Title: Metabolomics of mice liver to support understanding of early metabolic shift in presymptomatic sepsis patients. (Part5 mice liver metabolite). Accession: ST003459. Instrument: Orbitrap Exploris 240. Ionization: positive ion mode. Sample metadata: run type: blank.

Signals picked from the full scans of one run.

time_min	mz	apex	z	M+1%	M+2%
9.58	433.275	4.3e5	-	-	-
9.58	396.332	3.0e5	-	-	-
9.58	352.306	2.4e5	-	-	-
9.58	787.925	1.3e5	-	-	-
9.58	279.232	1.2e5	-	-	-
9.58	70.065	9.6e4	-	-	-
9.58	520.333	7.3e4	-	-	-
9.59	411.262	1.6e5	-	-	-
9.59	364.834	8.6e4	-	-	-
9.59	313.329	8.2e4	-	-	-
9.59	137.096	7.0e4	-	-	-
9.60	644.494	2.4e5	-	-	-
9.60	579.427	1.8e5	-	-	-
9.60	235.206	1.2e5	-	-	-
9.60	293.209	1.0e5	-	-	-
9.60	221.117	9.9e4	-	-	-
9.60	105.070	8.9e4	-	-	-
9.60	99.080	8.2e4	-	-	-
9.61	341.172	2.8e5	-	-	-
9.61	298.274	1.4e5	-	-	-
9.61	370.331	1.3e5	-	-	-
9.61	280.263	1.2e5	-	-	-
9.61	291.195	8.0e4	-	-	-
9.62	433.776	2.5e5	-	-	-
9.62	250.178	2.3e5	-	-	-
9.62	320.243	2.0e5	-	-	-
9.63	768.478	1.7e5	-	-	-
9.63	296.899	7.7e4	-	-	-
9.64	387.274	1.9e5	-	-	-
9.64	241.216	1.9e5	-	-	-
9.64	298.347	1.4e5	-	-	-
9.64	443.241	1.1e5	-	-	-
9.64	440.268	7.7e4	-	-	-
9.66	175.090	1.0e5	-	-	-
9.66	98.079	8.4e4	-	-	-
9.67	397.304	3.9e5	2	31	-
9.67	199.133	1.9e5	-	-	-
9.67	787.870	1.6e5	-	-	-
9.67	366.777	1.2e5	-	-	-
9.67	277.179	1.0e5	-	-	-
9.67	518.812	8.4e4	-	-	-
9.67	89.085	7.0e4	-	-	-
9.68	227.164	2.5e5	-	-	-
9.68	325.178	2.2e5	-	-	-
9.68	139.112	1.7e5	-	-	-
9.68	332.279	1.3e5	-	-	-
9.68	319.267	1.0e5	-	-	-
9.68	193.143	8.8e4	-	-	-
9.69	301.216	1.4e5	-	-	-
9.69	594.445	1.0e5	-	-	-
9.69	332.860	9.0e4	-	-	-
9.69	282.204	7.5e4	-	-	-
9.70	593.443	2.8e5	2	61	-
9.70	452.280	1.7e5	-	-	-
9.70	441.330	1.6e5	-	-	-
9.70	746.667	1.0e5	-	-	-
9.70	497.309	9.8e4	-	-	-
9.70	557.348	9.7e4	-	-	-
9.70	624.237	8.3e4	-	-	-
9.70	183.138	7.9e4	-	-	-
9.71	337.272	9.3e4	-	-	-
9.71	512.795	8.4e4	-	-	-
9.71	193.159	7.8e4	-	-	-
9.71	135.117	6.8e4	-	-	-
9.72	540.332	3.5e5	1	51	-
9.72	70.073	1.1e5	-	-	-
9.72	125.032	8.3e4	-	-	-
9.73	496.306	2.6e5	-	-	-
9.73	394.330	2.1e5	-	-	-
9.73	177.112	1.9e5	-	-	-
9.73	557.414	1.5e5	2	77	-
9.73	71.049	1.3e5	-	-	-
9.73	535.335	1.0e5	-	-	-
9.73	267.231	8.5e4	-	-	-
9.74	444.362	3.1e5	1	30	-
9.74	347.125	9.4e4	-	-	-
9.74	415.211	6.9e4	-	-	-
9.76	535.401	1.3e5	-	-	-
9.76	187.096	6.0e4	-	-	-
9.78	343.296	2.2e5	-	-	-
9.78	253.180	7.4e4	-	-	-
9.79	267.194	1.8e5	-	-	-
9.79	526.432	7.0e4	-	-	-
9.79	326.147	6.2e4	-	-	-
9.80	406.121	2.0e5	-	-	-
9.80	85.101	7.0e4	-	-	-
9.80	245.051	6.6e4	-	-	-
9.81	209.190	1.7e5	-	-	-
9.81	244.227	1.0e5	-	-	-
9.81	193.970	7.0e4	-	-	-
9.82	571.931	1.6e5	-	-	-
9.82	446.802	6.3e4	-	-	-
9.82	187.133	6.1e4	-	-	-
9.83	111.080	9.3e4	-	-	-
9.83	184.133	5.6e4	-	-	-
9.84	339.214	1.0e5	-	-	-
9.84	70.065	8.5e4	-	-	-
9.84	600.698	7.4e4	-	-	-
9.84	467.875	6.4e4	-	-	-
9.84	89.964	5.6e4	-	-	-
9.85	383.141	2.0e5	-	-	-
9.85	214.216	1.8e5	-	-	-
9.85	299.222	1.1e5	-	-	-
9.85	240.232	1.1e5	-	-	-
9.85	380.301	8.9e4	-	-	-
9.85	385.638	8.2e4	-	-	-
9.85	369.384	7.8e4	-	-	-
9.85	495.224	7.3e4	-	-	-
9.85	230.183	6.5e4	-	-	-
9.86	139.075	7.1e4	-	-	-
9.86	229.143	6.0e4	-	-	-
9.86	700.260	5.5e4	-	-	-
9.87	301.238	1.3e5	-	-	-
9.87	135.117	8.6e4	-	-	-
9.87	300.290	7.3e4	-	-	-
9.87	237.185	7.0e4	-	-	-
9.87	156.102	5.5e4	-	-	-
9.90	315.253	7.8e4	-	-	-
9.90	89.085	7.5e4	-	-	-
9.90	127.075	7.3e4	-	-	-
9.90	520.333	7.1e4	-	-	-
9.90	97.101	6.0e4	-	-	-
9.91	311.220	1.5e5	-	-	-
9.91	587.868	7.4e4	-	-	-
9.91	472.781	6.9e4	-	-	-
9.91	233.190	6.7e4	-	-	-
9.92	227.201	2.8e5	-	-	-
9.92	289.237	1.6e5	-	-	-
9.92	521.773	1.4e5	-	-	-
9.92	355.246	1.1e5	-	-	-
9.92	507.794	1.1e5	-	-	-
9.92	471.796	1.1e5	-	-	-
9.92	207.174	7.6e4	-	-	-
9.92	431.777	6.6e4	-	-	-
9.92	287.269	5.7e4	-	-	-
9.93	276.290	1.2e5	-	-	-
9.93	658.475	8.2e4	-	-	-
9.93	144.983	7.4e4	-	-	-
9.93	293.210	7.4e4	-	-	-
9.93	331.889	7.1e4	-	-	-
9.93	579.362	6.9e4	-	-	-
9.93	225.185	6.8e4	-	-	-
9.93	296.899	5.4e4	-	-	-
9.94	285.242	3.1e5	-	-	-
9.94	127.112	1.5e5	-	-	-
9.94	513.387	1.3e5	-	-	-
9.94	163.075	8.7e4	-	-	-
9.94	350.290	7.8e4	-	-	-
9.94	659.481	7.6e4	-	-	-
9.94	295.226	7.3e4	-	-	-
9.94	434.853	6.8e4	-	-	-
9.94	446.802	5.8e4	-	-	-
9.94	653.908	5.5e4	-	-	-
9.95	356.352	1.8e5	-	-	-
9.95	329.211	1.8e5	-	-	-
9.95	243.195	1.6e5	-	-	-
9.95	614.448	1.3e5	-	-	-
9.95	333.264	8.7e4	-	-	-
9.95	237.221	8.0e4	-	-	-
9.95	198.185	7.6e4	-	-	-
9.95	88.022	6.5e4	-	-	-
9.95	284.267	6.4e4	-	-	-
9.96	571.429	2.8e5	-	-	-
9.96	570.421	1.7e5	-	-	-
9.96	174.962	7.9e4	-	-	-
9.96	299.269	7.5e4	-	-	-
9.96	556.442	6.8e4	-	-	-
9.97	480.157	4.3e5	1	44	24
9.97	223.064	2.5e5	-	-	-
9.97	521.829	1.1e5	-	-	-
9.97	479.371	8.0e4	-	-	-
9.97	469.329	7.0e4	-	-	-
9.97	361.222	6.2e4	-	-	-
9.97	481.891	6.1e4	-	-	-
9.98	371.101	4.2e5	1	29	-
9.98	297.083	3.7e5	1	17	-
9.98	445.120	3.6e5	1	38	-
9.98	526.395	1.7e5	1	54	-
9.98	167.055	1.4e5	-	-	-
9.98	482.369	1.4e5	-	-	-
9.98	394.317	9.8e4	-	-	-
9.98	281.912	8.8e4	-	-	-
9.98	517.778	8.5e4	-	-	-
9.98	482.405	7.6e4	-	-	-
9.98	481.818	6.8e4	-	-	-
9.98	103.075	6.0e4	-	-	-
9.98	168.102	5.4e4	-	-	-
9.99	438.343	1.2e5	-	-	-
10.01	358.241	1.7e5	-	-	-
10.01	491.374	9.9e4	-	-	-
10.01	261.242	9.1e4	-	-	-
10.01	289.274	7.0e4	-	-	-
10.02	438.379	8.8e4	-	-	-
10.02	325.235	8.1e4	-	-	-
10.02	99.080	8.0e4	-	-	-
10.02	199.133	6.7e4	-	-	-
10.02	637.469	5.6e4	-	-	-
10.03	244.227	8.2e4	-	-	-
10.03	152.969	5.9e4	-	-	-
10.03	136.990	5.9e4	-	-	-
